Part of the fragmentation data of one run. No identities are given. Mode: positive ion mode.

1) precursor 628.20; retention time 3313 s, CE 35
612.35 (6) 611.50 (32) 610.57 (16) 609.86 (4) 593.41 (8) 585.54 (8) 583.41 (12) 571.76 (9) 569.37 (8) 565.34 (4) 555.57 (6) 541.44 (5) 483.49 (4) 477.37 (5) 445.69 (16) 439.38 (4) 417.20 (4) 373.36 (13) 372.24 (100) 371.28 (50) 367.43 (6) 356.15 (11) 355.38 (12) 351.28 (10) 350.20 (5) 316.29 (36) 315.27 (41) 309.29 (6) 293.21 (5) 267.24 (6) 241.33 (7) 239.77 (6) 224.22 (7) 223.01 (8) 207.23 (6) 191.09 (4)

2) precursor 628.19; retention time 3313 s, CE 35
610.28 (8) 609.13 (4) 592.89 (32) 592.17 (3) 444.99 (35) 429.03 (4) 388.80 (5) 371.04 (100) 355.23 (27) 315.23 (5) 297.14 (4) 267.17 (4) 240.89 (4) 240.16 (2) 225.06 (3) 223.08 (35) 207.14 (13) 191.01 (4)

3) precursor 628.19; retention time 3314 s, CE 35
611.41 (100) 610.49 (19) 601.48 (12) 593.95 (20) 593.23 (17) 571.65 (21) 569.58 (17) 564.98 (10) 555.59 (13) 553.07 (9) 541.34 (16) 499.17 (14) 481.21 (8) 445.95 (37) 445.25 (14) 441.34 (8) 439.30 (9) 373.47 (8) 372.18 (93) 371.12 (89) 365.35 (9) 356.25 (16) 355.16 (15) 351.27 (10) 349.46 (13) 333.21 (9) 324.46 (9) 321.42 (10) 316.39 (55) 315.22 (42) 291.15 (13) 271.39 (9) 267.15 (8) 222.97 (19) 208.06 (8) 207.07 (9)

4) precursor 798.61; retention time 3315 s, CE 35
780.56 (2) 521.54 (3) 520.42 (100) 519.43 (81)

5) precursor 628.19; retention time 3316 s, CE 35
610.55 (4) 609.67 (6) 608.72 (4) 592.78 (31) 591.94 (3) 444.99 (32) 429.09 (4) 388.68 (4) 371.08 (100) 355.15 (29) 315.30 (6) 297.10 (3) 281.25 (2) 267.08 (4) 240.59 (5) 225.07 (4) 223.08 (33) 207.09 (12) 191.10 (4)

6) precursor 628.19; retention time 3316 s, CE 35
611.68 (54) 611.01 (64) 597.46 (15) 593.79 (16) 592.85 (10) 583.53 (12) 571.52 (22) 569.54 (20) 555.45 (10) 537.67 (12) 531.59 (9) 499.41 (14) 483.47 (9) 459.30 (8) 455.54 (8) 446.07 (31) 399.41 (8) 393.37 (11) 373.70 (8) 372.24 (100) 371.11 (93) 356.29 (29) 355.24 (19) 350.92 (21) 323.07 (7) 317.32 (13) 316.32 (24) 315.20 (41) 297.12 (10) 291.43 (9) 286.27 (8) 285.00 (8) 268.15 (10) 267.25 (12) 224.08 (17) 223.25 (23)

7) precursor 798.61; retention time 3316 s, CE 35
740.69 (2) 521.55 (5) 520.40 (100) 519.44 (71)

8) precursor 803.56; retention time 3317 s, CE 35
525.47 (39) 519.46 (100)

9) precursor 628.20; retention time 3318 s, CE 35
611.44 (4) 610.34 (8) 609.43 (7) 608.51 (3) 592.82 (25) 592.21 (10) 445.10 (35) 429.15 (4) 388.72 (5) 372.18 (2) 371.02 (100) 355.12 (30) 315.42 (5) 296.91 (4) 267.18 (5) 240.80 (4) 225.06 (4) 223.16 (35) 209.08 (2) 207.06 (13) 191.01 (3)

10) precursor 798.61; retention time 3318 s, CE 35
780.62 (4) 521.51 (6) 520.50 (100) 519.39 (67)

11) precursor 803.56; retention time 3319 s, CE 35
525.43 (32) 519.43 (100)

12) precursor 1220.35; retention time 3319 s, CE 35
1184.70 (26) 1176.37 (13) 1174.49 (46) 1160.85 (23) 1116.78 (42) 1107.39 (31) 1106.40 (73) 1103.12 (19) 1090.81 (12) 1032.59 (24) 1028.95 (35) 1007.08 (12) 1006.41 (100) 1005.27 (34) 990.09 (31) 975.71 (17) 962.89 (17) 959.93 (20) 951.40 (27) 945.73 (19) 942.78 (41) 916.60 (27) 877.91 (33) 858.12 (14) 833.76 (27) 794.34 (13) 772.27 (22) 771.44 (30) 705.52 (34) 670.59 (13) 657.78 (32) 624.41 (20) 479.17 (25) 461.41 (14) 429.53 (20) 393.41 (18)

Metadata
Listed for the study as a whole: Medicago truncatula, blank sample
MS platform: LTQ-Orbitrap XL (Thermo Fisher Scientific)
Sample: treatment: 34S-labeled; cultivar: Jemalong A17; tissue: shoot; organism: Medicago truncatula
Title: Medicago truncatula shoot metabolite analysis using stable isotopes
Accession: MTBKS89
